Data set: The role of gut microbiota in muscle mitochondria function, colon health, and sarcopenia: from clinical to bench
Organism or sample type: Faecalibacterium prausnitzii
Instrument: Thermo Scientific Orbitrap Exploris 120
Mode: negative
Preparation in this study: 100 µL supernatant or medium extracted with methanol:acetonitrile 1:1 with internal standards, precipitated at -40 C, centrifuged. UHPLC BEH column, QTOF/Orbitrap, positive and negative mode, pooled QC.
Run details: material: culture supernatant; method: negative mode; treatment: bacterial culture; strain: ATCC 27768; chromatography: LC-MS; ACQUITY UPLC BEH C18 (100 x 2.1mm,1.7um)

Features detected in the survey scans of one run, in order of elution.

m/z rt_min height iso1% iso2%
327.2 0.80 5.4e5 - -
366.2 0.80 2.5e5 - -
97.0 0.81 1.5e6 - -
159.0 0.81 1.2e6 - -
75.0 0.81 6.7e5 - -
268.1 0.81 3.9e5 - -
369.2 0.81 2.0e5 - -
222.1 0.81 1.4e5 - -
305.1 0.82 2.2e6 21 -
157.1 0.82 2.0e6 - -
193.0 0.82 1.6e6 - -
184.0 0.82 1.6e6 - -
227.1 0.82 1.1e6 - -
297.1 0.82 1.1e6 14 -
269.1 0.82 1.1e6 - -
255.2 0.82 1.1e6 - -
317.1 0.82 1.1e6 - -
124.0 0.82 1.0e6 - -
194.1 0.82 9.1e5 - -
81.0 0.82 8.3e5 - -
207.1 0.82 7.1e5 - -
354.2 0.82 6.1e5 - -
397.1 0.82 4.2e5 - -
231.2 0.82 3.1e5 - -
372.2 0.82 2.7e5 - -
340.1 0.82 1.7e5 - -
396.2 0.82 1.5e5 - -
428.2 0.83 1.9e6 - -
174.0 0.83 1.7e6 - -
229.1 0.83 1.6e6 - -
363.2 0.83 1.6e6 19 -
103.0 0.83 1.5e6 - -
241.0 0.83 1.3e6 - -
172.1 0.83 1.2e6 - -
140.0 0.83 1.2e6 - -
256.1 0.83 1.1e6 - -
276.0 0.83 7.5e5 - -
315.2 0.83 4.8e5 - -
176.1 0.83 3.6e5 - -
321.1 0.83 3.5e5 - -
105.0 0.83 2.7e5 - -
134.1 0.83 1.7e5 - -
431.2 0.87 2.0e6 24 -
534.2 0.87 1.2e6 34 -
257.1 0.87 8.6e5 - -
316.1 0.87 5.1e5 - -
562.2 0.87 4.6e5 - -
497.2 0.87 3.2e5 - -
323.1 0.87 3.1e5 - -
311.2 0.87 2.6e5 - -
387.1 0.87 1.9e5 - -
130.1 0.88 1.2e6 - -
362.1 0.88 8.1e5 - -
356.1 0.89 1.4e6 - -
406.2 0.89 1.2e6 16 -
509.2 0.89 6.3e5 32 -
302.1 0.89 3.4e5 - -
401.2 0.89 1.6e5 - -
91.1 0.90 1.8e6 - -
243.1 0.90 1.6e6 - -
203.1 0.90 6.3e5 - -
410.2 0.90 5.2e5 - -
310.1 0.90 4.2e5 - -
221.1 0.91 1.9e6 - -
329.2 0.91 1.2e6 27 -
148.0 0.91 1.1e6 - -
384.2 0.91 6.5e5 - -
327.2 0.91 5.9e5 - -
281.1 0.91 5.1e5 - -
395.1 0.91 3.9e5 - -
296.1 0.91 2.6e5 - -
475.3 0.91 2.1e5 - -
192.0 0.92 2.1e6 - -
381.2 0.93 1.5e6 - -
231.0 0.93 6.9e5 - -
524.2 0.93 4.9e5 - -
352.1 0.93 2.6e5 - -
499.2 0.94 1.6e6 22 -
213.0 0.94 1.5e6 - -
337.1 0.94 9.3e5 - -
484.2 0.94 8.3e5 - -
331.1 0.94 4.7e5 - -
188.0 0.94 2.7e5 - -
137.0 0.94 1.9e5 - -
80.0 0.95 1.2e6 - -
104.0 0.95 5.2e5 - -
106.0 0.95 3.0e5 - -
97.0 0.97 2.5e6 - -
361.0 0.97 1.7e6 - -
309.1 0.97 5.4e5 - -
380.0 0.97 3.8e5 - -
292.1 0.97 3.7e5 - -
483.2 0.98 1.6e6 - -
223.1 0.98 1.3e6 - -
365.2 0.98 9.1e5 22 -
278.1 0.98 5.4e5 - -
336.1 0.98 4.1e5 - -
209.1 0.98 3.7e5 - -
195.1 0.99 1.9e6 - -
173.1 0.99 1.3e6 - -
114.1 1.01 1.3e6 - -
345.1 1.01 1.2e6 - -
405.2 1.01 6.9e5 - -
329.1 1.01 6.9e5 - -
321.1 1.01 5.8e5 - -
315.1 1.01 5.3e5 - -
512.2 1.01 4.9e5 - -
343.1 1.01 4.8e5 - -
447.2 1.01 4.0e5 - -
496.2 1.01 3.8e5 - -
282.1 1.01 3.4e5 - -
319.2 1.01 3.2e5 - -
467.2 1.01 3.1e5 - -
144.0 1.01 3.1e5 - -
434.2 1.02 2.0e6 21 -
450.3 1.02 1.7e6 22 14
156.0 1.02 1.5e6 - -
224.1 1.02 1.2e6 - -
84.0 1.02 8.4e5 - -
359.2 1.02 8.3e5 - -
265.1 1.02 8.2e5 - -
96.0 1.02 7.8e5 - -
331.1 1.02 7.2e5 - -
489.3 1.02 5.3e5 - -
334.1 1.02 2.2e5 - -
232.1 1.03 7.1e5 - -
177.0 1.03 7.0e5 - -
424.2 1.03 4.1e5 - -
468.2 1.04 4.2e5 - -
157.1 1.05 2.5e6 - -
158.0 1.05 2.5e6 - -
255.2 1.05 1.7e6 17 -
367.2 1.05 8.3e5 - -
275.1 1.05 6.3e5 - -
351.2 1.05 5.7e5 - -
507.2 1.05 2.8e5 - -
346.1 1.05 1.8e5 - -
71.0 1.06 2.7e6 - -
119.0 1.06 3.0e5 - -
382.2 1.08 1.1e6 31 -
440.2 1.08 8.1e5 - -
187.0 1.08 5.6e5 - -
350.2 1.08 5.5e5 - -
226.1 1.08 3.8e5 - -
307.1 1.08 3.2e5 - -
420.1 1.09 2.8e6 19 -
404.1 1.09 1.5e6 - -
154.0 1.09 5.7e5 - -
245.1 1.09 4.9e5 - -
523.3 1.09 3.6e5 - -
238.1 1.09 2.3e5 - -
355.1 1.09 1.9e5 - -
207.1 1.10 1.4e6 - -
454.1 1.10 9.2e5 - -
335.2 1.10 7.6e5 - -
121.0 1.10 4.1e5 - -
280.0 1.11 2.0e6 - -
260.1 1.11 1.9e6 - -
295.1 1.11 1.7e6 19 -
112.1 1.11 1.3e6 - -
178.1 1.11 9.9e5 - -
285.2 1.11 8.3e5 - -
230.1 1.11 8.0e5 - -
294.1 1.11 6.7e5 - -
196.1 1.11 5.8e5 - -
106.0 1.11 4.1e5 - -
466.1 1.11 2.6e5 - -
304.1 1.11 2.0e5 - -
370.2 1.11 1.7e5 - -
149.0 1.12 2.9e6 - -
143.0 1.12 1.8e6 9 -
202.1 1.12 1.4e6 - -
298.1 1.12 6.0e5 - -
363.2 1.12 3.1e5 - -
322.1 1.12 1.7e5 - -
411.2 1.13 3.3e5 - -
372.1 1.13 2.7e5 - -
311.1 1.13 2.7e5 - -
317.1 1.13 1.5e5 - -
381.1 1.14 2.3e6 - -
145.1 1.14 2.1e6 - -
393.1 1.14 7.6e5 - -
350.2 1.14 6.9e5 - -
151.1 1.14 3.7e5 - -
247.0 1.14 3.0e5 - -
556.0 1.14 2.1e5 - -
363.0 1.15 2.9e6 - -
301.1 1.15 1.7e6 14 -
283.3 1.15 4.3e5 - -
514.3 1.15 1.8e5 - -
137.0 1.15 1.8e5 - -
220.1 1.16 2.1e6 - -
130.1 1.16 1.7e6 - -
382.2 1.16 1.4e6 - -
194.0 1.16 1.3e6 - -
484.1 1.16 1.2e6 30 -
167.0 1.16 1.0e6 - -
136.0 1.16 5.0e5 - -
410.1 1.16 4.1e5 - -
193.0 1.16 3.9e5 - -
296.1 1.16 2.8e5 - -
356.2 1.16 2.2e5 - -
395.1 1.16 2.1e5 - -
376.2 1.16 2.0e5 - -
241.1 1.16 1.9e5 - -
392.1 1.16 1.8e5 - -
340.2 1.16 1.7e5 - -
434.1 1.16 1.4e5 - -
313.1 1.18 2.5e6 17 -
212.1 1.18 6.8e5 - -
354.1 1.18 3.3e5 - -
400.2 1.18 1.4e5 - -
336.1 1.19 1.5e5 - -
448.2 1.19 1.3e5 - -
375.1 1.20 8.9e5 - -
174.0 1.20 5.7e5 - -
242.1 1.20 4.5e5 - -
384.1 1.20 3.6e5 - -
224.1 1.21 2.9e6 - -
353.0 1.21 2.1e6 - -
243.1 1.21 1.8e6 - -
295.1 1.21 1.5e6 - -
252.0 1.21 1.3e6 - -
213.1 1.21 1.0e6 - -
248.1 1.21 9.6e5 - -
189.0 1.21 8.9e5 - -
556.2 1.21 7.0e5 34 -
383.0 1.21 6.8e5 - -
270.1 1.21 5.7e5 - -
86.0 1.21 5.3e5 - -
310.1 1.21 5.2e5 - -
364.0 1.21 5.0e5 - -
378.1 1.21 4.3e5 21 -
378.9 1.21 4.0e5 - -
241.1 1.21 3.8e5 - -
139.0 1.21 3.6e5 - -
344.1 1.21 3.3e5 - -
329.2 1.21 3.0e5 - -
332.1 1.21 2.6e5 - -
373.1 1.21 2.6e5 - -
288.0 1.21 2.5e5 - -
456.2 1.21 2.2e5 - -
492.1 1.21 2.2e5 - -
146.0 1.21 2.1e5 - -
356.2 1.21 2.0e5 - -
281.2 1.21 1.5e5 - -
458.1 1.21 1.5e5 - -
348.0 1.22 4.6e5 - -
445.2 1.22 3.5e5 - -
340.0 1.22 3.0e5 - -
473.2 1.22 2.7e5 - -
138.0 1.22 2.4e5 - -
246.1 1.22 2.1e5 - -
342.2 1.22 2.1e5 - -
470.1 1.23 1.3e5 - -
184.1 1.24 2.9e6 - -
321.1 1.24 1.1e6 15 -
195.1 1.24 1.1e6 - -
406.1 1.24 7.8e5 18 -
135.0 1.24 4.0e5 - -
163.1 1.24 2.9e5 - -
359.1 1.24 1.7e5 - -
141.0 1.25 6.7e5 - -
438.1 1.25 6.5e5 - -
331.1 1.25 6.0e5 - -
253.1 1.25 5.6e5 22 -
124.0 1.25 5.5e5 - -
349.1 1.25 3.2e5 - -
155.0 1.25 3.0e5 - -
152.0 1.25 1.5e5 - -
447.1 1.26 8.4e5 - -
228.0 1.26 8.2e5 - -
209.1 1.26 3.4e5 - -
105.0 1.26 3.3e5 - -
188.0 1.26 2.4e5 - -
357.0 1.26 2.3e5 - -
231.1 1.26 2.2e5 - -
336.2 1.26 2.2e5 - -
120.0 1.26 1.4e5 - -
227.1 1.28 1.1e6 21 -
421.2 1.28 8.9e5 - -
351.1 1.28 2.3e5 - -
265.1 1.29 7.7e5 18 -
423.2 1.29 2.9e5 - -
550.2 1.29 1.8e5 - -
315.2 1.29 1.4e5 - -
430.0 1.29 1.4e5 - -
187.0 1.30 1.7e6 - -
342.2 1.30 5.4e5 - -
323.1 1.30 2.1e5 - -
465.2 1.30 2.0e5 - -
409.1 1.30 1.9e5 - -
352.2 1.30 1.4e5 - -
374.2 1.30 1.4e5 - -
305.1 1.31 1.6e6 11 -
285.1 1.31 1.3e6 - -
134.0 1.31 8.0e5 - -
339.1 1.31 4.9e5 - -
429.2 1.31 1.5e5 - -
269.1 1.32 6.8e5 - -
485.3 1.32 2.9e5 - -
96.9 1.32 2.8e5 - -
182.0 1.32 2.4e5 - -
377.2 1.32 1.3e5 - -
405.1 1.33 4.5e5 - -
418.2 1.33 1.7e5 - -
838.0 1.34 1.9e5 - -
160.0 1.35 2.2e5 - -
291.1 1.37 8.3e5 - -
422.2 1.39 4.7e5 - -
318.1 1.39 3.6e5 - -
293.1 1.39 2.5e5 - -
268.8 1.39 2.0e5 - -
286.1 1.39 1.6e5 - -
424.2 1.39 1.5e5 - -
284.8 1.39 1.3e5 - -
220.0 1.40 1.7e6 - -
277.1 1.40 1.5e6 - -
199.0 1.40 1.1e6 - -
333.1 1.40 6.7e5 - -
222.0 1.40 5.3e5 - -
297.2 1.40 3.1e5 - -
485.3 1.40 2.9e5 37 -
319.1 1.40 2.5e5 - -
227.1 1.41 1.4e6 - -
258.0 1.41 1.1e6 - -
299.1 1.41 7.7e5 12 -
108.9 1.41 6.6e5 - -
226.0 1.41 4.9e5 - -
96.9 1.41 4.8e5 - -
330.1 1.41 4.8e5 - -
411.1 1.41 4.7e5 22 30
255.2 1.41 3.8e5 - -
392.2 1.41 3.5e5 23 -
305.2 1.41 3.2e5 - -
356.3 1.41 2.6e5 - -
312.2 1.41 2.5e5 - -
309.2 1.41 2.5e5 - -
465.2 1.41 1.8e5 45 -
210.8 1.41 1.8e5 - -
374.2 1.41 1.6e5 - -
348.2 1.41 1.4e5 - -
344.2 1.41 1.3e5 - -
329.2 1.42 1.5e6 19 -
164.1 1.42 1.1e6 - -
150.0 1.42 6.7e5 - -
150.9 1.42 4.7e5 - -
152.9 1.42 4.7e5 - -
110.9 1.42 4.6e5 - -
385.1 1.42 2.9e5 30 -
261.1 1.42 2.8e5 - -
324.1 1.42 2.3e5 - -
250.9 1.43 7.2e5 - -
286.9 1.43 6.7e5 - -
439.2 1.43 5.9e5 27 -
252.9 1.43 5.3e5 - -
317.1 1.43 2.8e5 - -
482.9 1.43 2.4e5 - -
480.9 1.43 1.8e5 - -
619.0 1.43 1.8e5 - -
260.1 1.43 1.5e5 - -
345.2 1.43 1.5e5 - -
376.2 1.43 1.5e5 - -
378.2 1.43 1.5e5 - -
243.1 1.44 2.2e6 12 19
437.2 1.44 2.0e6 23 -
148.0 1.44 1.8e6 - -
360.1 1.44 1.1e6 21 -
365.2 1.44 9.1e5 17 -
112.1 1.44 8.1e5 - -
289.1 1.44 4.5e5 - -
278.1 1.44 4.5e5 - -
322.1 1.44 4.2e5 25 -
297.2 1.44 3.7e5 - -
308.1 1.44 2.5e5 - -
253.1 1.44 2.4e5 - -
272.2 1.44 2.3e5 - -
418.2 1.44 1.7e5 - -
491.3 1.44 1.5e5 - -
354.1 1.44 1.4e5 - -
235.0 1.45 1.3e6 - -
270.1 1.45 3.6e5 - -
290.1 1.45 3.2e5 - -
309.2 1.45 2.5e5 - -
154.9 1.45 1.8e5 - -
214.1 1.46 6.2e5 - -
198.1 1.46 4.5e5 - -
94.9 1.47 2.8e6 - -
234.1 1.47 2.6e6 - -
295.1 1.47 3.0e5 - -
169.1 1.47 2.6e5 - -
176.1 1.47 2.5e5 - -
244.1 1.47 2.4e5 - -
92.0 1.47 2.4e5 - -
328.1 1.49 1.6e6 - -
213.0 1.49 8.5e5 - -
290.1 1.49 4.6e5 - -
205.1 1.49 3.8e5 - -
157.0 1.49 2.3e5 - -
445.1 1.49 1.7e5 - -
